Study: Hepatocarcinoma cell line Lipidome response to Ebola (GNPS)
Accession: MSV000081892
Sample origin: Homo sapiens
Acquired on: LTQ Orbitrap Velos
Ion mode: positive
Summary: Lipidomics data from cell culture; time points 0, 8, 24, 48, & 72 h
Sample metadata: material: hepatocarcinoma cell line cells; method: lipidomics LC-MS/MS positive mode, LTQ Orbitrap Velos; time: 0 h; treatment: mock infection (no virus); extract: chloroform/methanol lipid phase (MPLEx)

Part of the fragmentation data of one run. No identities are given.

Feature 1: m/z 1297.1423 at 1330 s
strong (25-100%) | 1263.1758, 1175.1089
weak (0-25%) | 1249.2726, 1265.2384, 1161.2344, 1248.6261, 1264.1145, 1281.3099, 1191.1400, 1101.1729, 1261.6885

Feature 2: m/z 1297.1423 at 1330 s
strong (25-100%) | 1262.2295, 1248.2117, 1174.2432
weak (0-25%) | 1261.4951, 1264.1903, 1160.1758, 1086.1405, 1173.2743, 1190.1865, 1262.9949, 1280.0891, 1247.5051

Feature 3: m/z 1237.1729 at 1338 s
strong (25-100%) | 1189.0774, 1203.3541, 1101.1646, 1115.1677, 1202.6565
weak (0-25%) | 1205.2350, 1221.1451, 1027.1002, 1204.5131, 1114.4557, 1012.9922, 1100.2426, 1189.7052, 1099.1259, 1113.1705, 879.1583, 1131.2378, 1041.1249, 1026.0739

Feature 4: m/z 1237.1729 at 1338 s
strong (25-100%) | 1188.1931, 1202.0952, 1100.1163, 1114.1053, 1204.0420
weak (0-25%) | 1219.9838, 1187.5275, 1099.3206, 1026.0680, 1012.0115, 1113.0952, 1025.0609, 1130.3646

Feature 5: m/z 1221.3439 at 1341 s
strong (25-100%) | 1187.4136, 1186.6097, 355.0927, 429.1579
weak (0-25%) | 505.1859, 504.1679, 356.1172, 281.0904, 266.9719, 503.1407, 1171.3744, 340.9939, 430.0828, 948.6417, 325.0064, 1170.0677, 431.0499, 371.2025, 445.1495, 965.4931, 521.2592, 359.2991

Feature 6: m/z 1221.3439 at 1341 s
strong (25-100%) | 1186.2372, 355.1952, 429.2396
weak (0-25%) | 430.2439, 1184.7207, 504.1794, 503.1339, 341.1542, 281.1478, 324.9588, 446.1281, 577.1984, 342.0504, 1186.8495, 371.0405, 1169.9347, 356.1865, 372.1772, 520.1611, 948.2927, 359.2233, 826.8232

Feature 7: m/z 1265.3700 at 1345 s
strong (25-100%) | 1177.2526, 810.9237, 948.8294, 1179.4391, 893.0326, 1207.3113, 469.2775
weak (0-25%) | 545.2495, 1142.9733, 664.4935, 722.7454, 812.8499, 1250.5123, 794.7247, 801.7493, 814.8259, 1248.6873, 1180.0955, 1154.0389, 1152.8391, 1149.6462, 1206.0280

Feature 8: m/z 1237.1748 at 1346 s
strong (25-100%) | 1189.2947, 1131.2650, 1115.2223, 1203.3527, 1101.2797, 1188.5629
weak (0-25%) | 1220.7971, 1100.5581, 1205.3187, 1221.4529, 1130.3762, 1202.1647, 1027.2856, 1013.1217, 953.2465, 1011.0217, 879.3044, 939.3851, 1026.2726, 1204.4426, 865.1030, 670.3063

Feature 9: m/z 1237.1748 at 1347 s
strong (25-100%) | 1188.1189, 1129.9937, 1114.0226, 1100.1294, 1202.2396, 1220.2419
weak (0-25%) | 1026.1268, 1201.5966, 1204.2260, 1203.5557, 1219.5126, 1099.2257, 1012.1249, 1025.0955, 818.1967, 1132.3785

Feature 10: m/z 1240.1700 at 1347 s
strong (25-100%) | 1191.2732, 1133.3375, 1103.2750, 1117.3495, 1205.2570
weak (0-25%) | 1223.3889, 1190.4846, 1207.2367, 1116.4923, 1222.7668, 1132.4955, 1102.3867, 1029.2920, 1204.6196, 1115.2534, 1131.2330, 1028.1454, 1015.1388, 1027.2015, 1014.1663, 1101.3717, 1203.7068

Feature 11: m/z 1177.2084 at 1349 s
strong (25-100%) | 1129.2255, 1041.3138
weak (0-25%) | 1161.1644, 1055.3137, 967.3029, 1145.3967, 1040.4642, 1144.3284, 1143.3130, 966.3469, 953.2297, 1071.3336, 819.2336, 1129.8881, 1159.7819, 965.2544, 843.6511, 893.3020, 865.1048, 952.1993, 1072.6882, 878.2858

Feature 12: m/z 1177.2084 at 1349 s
strong (25-100%) | 1128.0345, 1040.1176, 1160.0875, 1054.2505
weak (0-25%) | 966.1865, 952.2499, 1144.4955, 1070.3606, 1143.6952, 1142.4100, 1053.2693, 810.8120, 684.1407, 818.2673, 789.8459, 878.1404, 965.2680, 831.2092, 547.7687, 1161.1730, 951.2012, 1055.8959

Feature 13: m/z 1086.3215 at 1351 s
strong (25-100%) | 355.0880, 1038.3619, 429.0741, 356.1769, 503.1562, 504.1541, 1052.4452, 1037.6008, 430.1085
weak (0-25%) | 281.0598, 341.0729, 445.1321, 371.1615, 578.2291, 577.1539, 267.0564, 282.0599, 372.1711, 1036.2506, 446.2078, 520.3213, 342.1036

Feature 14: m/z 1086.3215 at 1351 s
strong (25-100%) | 355.0862, 429.1171, 503.1161, 1037.3604, 1036.6527
weak (0-25%) | 281.0018, 1051.2950, 341.0299, 577.0776, 445.0950, 371.0710, 298.9568, 266.9641, 1070.1388, 324.9679, 359.0951, 519.2687, 285.0913, 415.0822, 982.3091, 1021.2589, 1049.9695

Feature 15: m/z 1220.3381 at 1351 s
strong (25-100%) | 1186.2089, 355.0345, 937.6462, 886.7453, 1184.7683, 429.1807, 1170.1000, 936.8234, 1053.5320, 1128.1852, 1119.9348, 669.1558, 430.2109, 1136.6609, 1162.0229, 989.6533, 845.8648, 281.0901
weak (0-25%) | 1203.8252, 900.7983, 961.0253, 833.3817

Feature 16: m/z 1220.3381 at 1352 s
strong (25-100%) | 1185.0310, 429.1248, 355.1194, 341.0723, 1172.8887, 1177.9762
weak (0-25%) | 784.3444, 280.7897, 825.8593, 1132.2104, 1091.2798, 1062.7660, 577.2243, 1159.9116, 1027.0846, 852.7000, 998.9382, 1061.6122, 903.8610, 725.1144, 1176.6956, 1008.8589

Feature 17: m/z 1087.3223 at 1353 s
strong (25-100%) | 1040.5861, 355.1610, 1039.9459, 356.1381, 429.2612, 357.2014, 1054.4845, 430.1794, 431.2277
weak (0-25%) | 504.2545, 281.1530, 432.1835, 505.2276, 341.0324, 506.1631, 358.1844, 372.0646, 282.9898, 343.2149, 503.4033, 1053.6288, 268.2750

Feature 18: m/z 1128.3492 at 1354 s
strong (25-100%) | 1041.3966, 1111.2753, 967.2687, 861.0853, 843.8030, 501.3173
weak (0-25%) | 1112.1162, 1039.2545, 824.9928, 1113.3820, 437.0339, 709.7830, 1001.4554, 849.7197, 907.4567, 535.3395, 351.2792, 1049.4594, 1093.5190, 1109.5496, 915.7026, 469.2076

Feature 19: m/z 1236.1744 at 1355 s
strong (25-100%) | 1188.0981, 1100.0396, 1220.1824, 1114.2357, 1202.2931
weak (0-25%) | 1204.2496, 1026.1561, 1012.0098, 1130.3553, 1113.4525, 1025.1659, 1219.0883, 1203.3311, 966.2436, 1116.3167, 892.2480, 1189.1301, 938.0688, 1221.0646, 891.1442, 965.1241, 877.8273

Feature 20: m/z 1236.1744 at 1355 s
strong (25-100%) | 1187.2408, 1099.1184, 1219.1799, 1113.2081, 1201.4059, 1203.0475, 1025.1370, 1200.7772
weak (0-25%) | 1186.5546, 1129.3046, 1011.1809, 1217.9708, 803.1772, 877.2123, 1112.5171, 891.4085, 951.1401, 1203.8345, 937.1910, 1114.2670, 1115.2189, 1128.1263

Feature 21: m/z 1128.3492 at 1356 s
strong (25-100%) | 1040.1323, 952.2444, 1110.9803, 1070.7808, 1110.1200, 1050.9484, 652.6293, 966.1210
weak (0-25%) | 1046.7119, 798.9256, 1092.7609, 1084.4982, 1040.8826, 1091.5529, 845.4717, 878.1013, 802.9828, 938.7701, 844.5984, 503.4482, 843.5247, 926.8597

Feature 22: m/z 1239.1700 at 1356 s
strong (25-100%) | 1190.2354, 1222.2803, 1102.1609, 1204.2345, 1206.0532, 1116.1649
weak (0-25%) | 1028.1036, 1189.4913, 1101.3118, 1115.1632, 1132.1421, 1203.1836, 1027.2104, 1013.1929, 1221.0948, 1014.2408, 894.1579, 1153.7385, 1131.0516, 1191.0741, 671.0921, 1100.1842

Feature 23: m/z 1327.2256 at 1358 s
strong (25-100%) | 1189.2773, 1277.2273, 1203.2441, 1293.1877, 1101.1317, 1188.5153, 1205.0828
weak (0-25%) | 1221.2957, 1115.2511, 1175.1857, 1292.1351, 833.8484, 1187.7245, 1201.6445, 1263.2883, 1131.1680, 1087.0868, 1100.2689, 1293.8441, 1027.1584, 1311.3214, 1025.6963

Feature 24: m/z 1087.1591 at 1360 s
strong (25-100%) | 1055.2194, 1071.2876
weak (0-25%) | 967.2311, 1070.2930, 966.4594, 893.3085, 1055.8219, 1072.4423, 1053.9585, 965.2432, 1039.2983

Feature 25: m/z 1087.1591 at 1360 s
strong (25-100%) | 1054.1168, 1070.2238
weak (0-25%) | 966.1665, 1069.6075, 965.1960, 1038.3054

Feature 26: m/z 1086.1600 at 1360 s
strong (25-100%) | 1053.1533, 1069.2269
weak (0-25%) | 965.0981, 1068.3114, 891.0943, 877.1956

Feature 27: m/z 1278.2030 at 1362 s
strong (25-100%) | 1191.1283, 1243.0437, 966.9584, 1261.1838, 993.1069, 1042.3665, 625.1548, 934.7082, 744.2800, 1171.8134, 650.2321, 1002.0816, 1132.8014, 1117.2068, 1175.5645
weak (0-25%) | 1022.7836, 1188.8585, 1233.1741, 800.8637, 860.0206, 1157.7683, 995.7845

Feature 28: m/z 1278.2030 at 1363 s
strong (25-100%) | 1190.3574, 997.8977, 1102.1306, 1189.7201
weak (0-25%) | 1193.7720, 1234.3635, 1101.4043, 1242.9216, 685.4899, 976.2037, 1058.0563, 974.0294, 1175.8853, 1214.6953, 751.7784, 709.7696, 1215.6438, 1054.3450, 1026.7792, 1108.3832, 757.0803, 1193.0878

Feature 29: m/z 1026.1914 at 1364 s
strong (25-100%) | 729.9234, 149.0451, 221.0845, 728.9211, 595.9381
weak (0-25%) | 400.9849, 655.9044, 594.9374, 460.9494, 534.9726, 535.9735, 239.0956, 743.9771, 167.0555, 461.9493, 344.9765, 147.0661, 225.0424, 609.9918, 299.0613, 669.9595, 401.9829

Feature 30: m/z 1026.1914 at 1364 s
strong (25-100%) | 994.1901, 906.2113
weak (0-25%) | 1010.1805, 905.2106, 818.2021, 832.1727, 920.3653

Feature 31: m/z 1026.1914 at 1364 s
strong (25-100%) | 728.9233, 149.0449, 594.9373, 221.0846, 654.9053, 460.9523, 534.9705
weak (0-25%) | 400.9852, 742.9749, 668.9551, 225.0426, 239.0952, 299.0620, 281.0515, 341.0177, 608.9892, 167.0556, 147.0657, 359.0295, 344.9777, 475.0014, 418.9951

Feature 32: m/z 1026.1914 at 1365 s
strong (25-100%) | 993.1092, 905.0721
weak (0-25%) | 1009.1281, 817.0555, 831.0951

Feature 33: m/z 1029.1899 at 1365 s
strong (25-100%) | 731.9202, 149.0449, 730.9238, 221.0842, 597.9377, 729.9198, 596.9355
weak (0-25%) | 536.9680, 462.9507, 657.9048, 595.9376, 745.9725, 537.9681, 167.0554, 535.9673, 400.9855, 461.9493, 225.0432, 281.0515, 239.0952, 656.9020, 299.0621

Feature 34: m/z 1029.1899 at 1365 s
strong (25-100%) | 996.2084, 908.2155
weak (0-25%) | 1012.1294, 907.3718, 834.2144, 906.4050, 996.9459, 994.8239, 820.1526

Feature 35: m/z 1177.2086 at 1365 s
strong (25-100%) | 1143.3087, 1129.2233, 1041.2482, 1161.3195
weak (0-25%) | 1055.1683, 1142.4182, 967.2144, 1160.6478, 953.2375, 1145.3632, 1040.0269, 1071.2477, 879.2900, 745.2372, 1144.3271, 1159.6370, 1127.9230, 685.1309, 952.2014, 832.9523, 1053.3447

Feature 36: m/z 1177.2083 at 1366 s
strong (25-100%) | 1142.1453, 1128.1323, 1040.1693, 1160.2083
weak (0-25%) | 1054.1039, 1144.2412, 952.1298, 966.1371, 965.1658, 744.1069, 951.1432, 878.1079, 1070.3774, 1142.8586, 1039.1008, 743.1756, 818.2836, 906.2090, 1158.9622, 864.0527

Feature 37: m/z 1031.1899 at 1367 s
strong (25-100%) | 149.0448, 733.9193, 731.9194, 732.9192, 221.0837, 597.9386, 747.9637, 223.0802
weak (0-25%) | 150.0445, 151.0414, 598.9314, 659.9088, 537.9697, 222.0871, 462.9458, 658.9020, 147.0649, 672.9704, 596.9437, 730.9150, 599.9337, 225.0419

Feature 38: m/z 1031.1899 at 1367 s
strong (25-100%) | 998.2341, 910.1382
weak (0-25%) | 997.5947, 1014.1672, 909.2017, 908.1884, 998.8488, 1013.0695, 836.1391, 822.1693

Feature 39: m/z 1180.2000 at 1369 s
strong (25-100%) | 1145.2585, 1043.1992, 1131.2783, 1163.0751, 1147.2994
weak (0-25%) | 1057.4650, 1042.2667, 1056.8468, 955.1003, 954.3068, 1041.3143, 1130.3855, 953.2422, 969.1513, 1056.1062, 967.3077, 1073.4066, 893.1434, 968.3976, 880.1675, 1143.8446, 1161.7471

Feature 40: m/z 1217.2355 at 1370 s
strong (25-100%) | 819.3460, 821.8506, 825.7270, 1209.3862, 1172.3524, 1056.1281, 1043.6631, 1158.0225, 1055.2919, 1025.7924, 1126.3623, 1159.9229, 795.7579, 1096.8906, 697.5651, 1200.8894, 934.5535, 812.7679, 1155.7390, 814.0700
weak (0-25%) | 1182.1771, 457.0854

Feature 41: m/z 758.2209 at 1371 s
strong (25-100%) | 281.0512, 299.0619, 149.0449, 341.0178, 359.0287, 415.0370, 355.0703, 221.0845, 225.0431
weak (0-25%) | 429.0885, 344.9767, 239.0951, 285.0097, 147.0657, 167.0555, 326.9659, 475.0034, 207.0325, 400.9847, 266.9993, 223.0639, 503.1073

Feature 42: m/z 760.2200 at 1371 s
strong (25-100%) | 149.0449, 281.0512, 299.0620, 221.0844, 341.0177, 359.0287, 417.0350, 225.0433, 301.0591, 355.0701, 283.0486, 361.0262, 343.0158, 282.0517, 415.0369, 300.0622, 342.0182, 357.0679, 360.0290, 416.0371, 239.0951
weak (0-25%) | 356.0705

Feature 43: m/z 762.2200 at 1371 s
strong (25-100%) | 149.0449, 283.0484, 301.0590, 281.0513, 343.0154, 299.0618, 361.0264, 417.0348, 282.0515, 221.0846, 357.0680, 300.0623, 184.0734, 151.0416, 223.0809, 225.0430, 341.0173, 342.0183, 359.0298, 418.0342, 360.0293, 419.0321

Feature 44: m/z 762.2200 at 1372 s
strong (25-100%) | 505.1863, 506.1814, 283.0757, 507.1425, 281.0735, 431.1479, 282.0917, 504.1989, 432.1443, 430.1428, 284.0768, 301.0831
weak (0-25%) | 433.1282, 299.0440, 429.1484, 343.0156, 503.1932, 300.0767, 357.1052, 285.0552, 356.1613, 341.0281

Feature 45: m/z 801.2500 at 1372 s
strong (25-100%) | 184.0656
weak (0-25%) | 782.7236, 185.0304, 783.7401, 676.7041

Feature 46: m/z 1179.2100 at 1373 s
strong (25-100%) | 1144.1470, 1042.2517, 1130.2368
weak (0-25%) | 1056.3143, 968.1719, 1041.2534, 954.1376, 1162.2490, 1146.3292, 1040.3373, 880.0755, 1145.5713, 878.8708, 1070.9906, 1119.0272, 744.9657, 746.0521, 1054.8038, 907.2455, 953.0758

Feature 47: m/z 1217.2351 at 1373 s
strong (25-100%) | 1132.9851, 1172.9589, 1128.9303, 1155.0703, 1199.4519, 1158.8033, 1055.4761, 836.8544, 881.9952, 999.9628, 1120.0516, 1173.8093, 1082.3215, 1099.7372, 1028.7556, 1182.0607, 1025.1897, 820.2085, 1053.9717, 837.6270, 989.8633, 1096.9019

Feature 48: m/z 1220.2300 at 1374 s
strong (25-100%) | 1176.8501, 341.0770, 1184.7083, 367.7192, 962.4913, 1202.1351, 851.9496, 1160.8518, 1135.0627, 1069.5834, 826.2910, 938.5585, 1202.8364, 1012.9608, 745.6467, 1163.1418, 900.7987, 335.1644, 1159.8892, 1142.4664, 521.2935, 845.7102

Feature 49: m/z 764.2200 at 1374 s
strong (25-100%) | 507.1661, 283.1061, 508.1541, 506.2234, 284.0571, 433.1432, 432.1579, 505.2201, 509.1467, 285.0763, 282.1034, 281.0668, 431.1617, 301.1107, 434.1415
weak (0-25%) | 343.1543, 302.0902, 357.1292, 359.0997, 300.0736, 639.7250, 435.1245

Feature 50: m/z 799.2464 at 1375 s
strong (25-100%) | 184.0409, 657.7264
weak (0-25%) | 781.6887, 658.7253, 739.5994

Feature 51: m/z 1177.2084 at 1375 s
strong (25-100%) | 1143.1986, 1041.2433, 1129.3344
weak (0-25%) | 1040.4904, 1055.3497, 953.2220, 1071.2183, 1054.4834, 967.1740, 1070.5400, 1161.4237, 1128.7120, 1160.4790, 906.7120, 1130.0436, 805.1024, 892.1640

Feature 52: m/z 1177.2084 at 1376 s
strong (25-100%) | 1142.1166, 1128.2230, 1040.2457
weak (0-25%) | 966.1713, 1054.2338, 1070.2322, 1039.4463, 952.2527, 1160.3147, 1144.2480, 1143.1017, 1053.1616, 951.2328, 817.3859, 878.1644, 892.2827, 744.0585, 1056.1478

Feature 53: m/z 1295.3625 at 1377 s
strong (25-100%) | 1261.3950, 355.1725, 1260.4137, 429.1302
weak (0-25%) | 431.1756, 503.1289, 356.1492, 281.0490, 1259.3093, 325.0658, 430.0683, 504.2242, 343.0539, 445.1420, 371.3465, 1245.2123, 298.9448, 342.0846, 822.1154, 1022.0853, 1023.1558, 446.9326

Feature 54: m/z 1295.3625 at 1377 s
strong (25-100%) | 1260.2061, 429.1565, 355.1428, 1258.8185, 503.0156, 356.1099
weak (0-25%) | 504.0427, 430.2157, 371.1808, 1243.5664, 578.1758, 281.1549, 370.2067, 326.1189, 445.2197, 1278.6383, 415.9718, 916.5521, 1207.8812, 1277.9573, 341.0717, 522.0358

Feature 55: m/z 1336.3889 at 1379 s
strong (25-100%) | 1248.3992, 1229.4204, 673.6045, 817.7286, 654.2561, 1022.8204, 995.9451, 893.6655
weak (0-25%) | 281.1481, 1299.9288, 691.6636, 909.6893, 1160.1274, 814.5007, 1174.3170, 1249.2152, 1028.2499, 596.4078, 1304.1873, 1201.9747, 1255.8472, 1173.2108

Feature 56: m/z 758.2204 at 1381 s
strong (25-100%) | 281.0512, 299.0619, 149.0449, 359.0287, 415.0370, 341.0179, 221.0845, 355.0702, 225.0430
weak (0-25%) | 429.0887, 344.9768, 239.0950, 285.0098, 147.0656, 167.0555, 326.9660, 475.0046, 207.0331, 400.9857, 503.1059, 223.0636, 267.0005

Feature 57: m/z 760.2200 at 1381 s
strong (25-100%) | 149.0450, 281.0515, 299.0618, 221.0844, 341.0179, 359.0280, 417.0358, 361.0259, 343.0166, 283.0484, 225.0430, 301.0590, 357.0682, 415.0360, 355.0699, 300.0618, 282.0515, 342.0189, 239.0955
weak (0-25%) | 416.0381, 360.0279, 356.0690

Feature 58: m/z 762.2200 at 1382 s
strong (25-100%) | 507.1177, 283.0744, 505.1579, 281.0254, 506.0863, 638.6605, 431.1277, 282.0833, 433.0972, 301.0657, 504.2333, 284.1633
weak (0-25%) | 430.0838, 432.2465, 299.1139, 300.1160, 285.1225, 357.1139, 745.0079, 429.2083, 503.1691, 343.0306

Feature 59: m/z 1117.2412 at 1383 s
strong (25-100%) | 995.2365, 1011.2610, 1069.2499
weak (0-25%) | 907.1849, 981.2003, 1101.1863, 994.3808, 1083.1829, 1010.5115, 1085.4172, 1100.0753, 893.2463, 993.2339, 906.4001, 833.2608, 980.3158, 847.2801, 1067.9062, 1009.6406, 745.2083, 819.2339, 1084.3777

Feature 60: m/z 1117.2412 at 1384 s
strong (25-100%) | 994.2157, 1010.2435, 1068.1677
weak (0-25%) | 993.2576, 980.2536, 906.1974, 1100.3829, 1082.1857, 1009.0078, 1084.2916, 905.4022, 892.1328, 979.2755, 1099.7561, 891.1808, 1098.8861, 818.0746, 817.1966, 684.0150, 743.3305, 832.1705, 1075.1450

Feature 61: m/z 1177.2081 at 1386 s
strong (25-100%) | 1161.1183, 1041.2975
weak (0-25%) | 1129.3884, 1143.3737, 1055.2725, 966.3378, 1040.3119, 1036.6425, 819.1811, 1089.6750, 1130.2283, 587.2622, 1141.9237, 1119.8938, 847.5481, 1093.5248, 1142.6886, 843.4853, 1061.6228, 1145.5719, 669.1144, 1162.0148

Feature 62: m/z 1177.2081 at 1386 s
strong (25-100%) | 1160.2051, 1142.2235, 1040.0612, 1128.2148
weak (0-25%) | 950.9552, 1054.2795, 952.1949, 1141.5117, 1144.4559, 1116.8811, 1070.1877, 1114.9817, 744.1212, 1039.2518, 1088.8141, 842.7606, 1069.4274, 878.2986, 535.1730, 966.2687, 879.8702, 991.9323

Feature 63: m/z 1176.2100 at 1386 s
strong (25-100%) | 1159.4095, 1141.4314, 1127.3517, 1053.4233, 1069.2294, 1039.1479, 1143.2983, 1158.2020, 1116.0718
weak (0-25%) | 951.2191, 1140.3345, 1088.0490, 965.3474, 1043.1384, 817.5638, 1133.9381, 809.9437, 885.6583, 677.5335, 939.4695, 935.6435, 852.5490
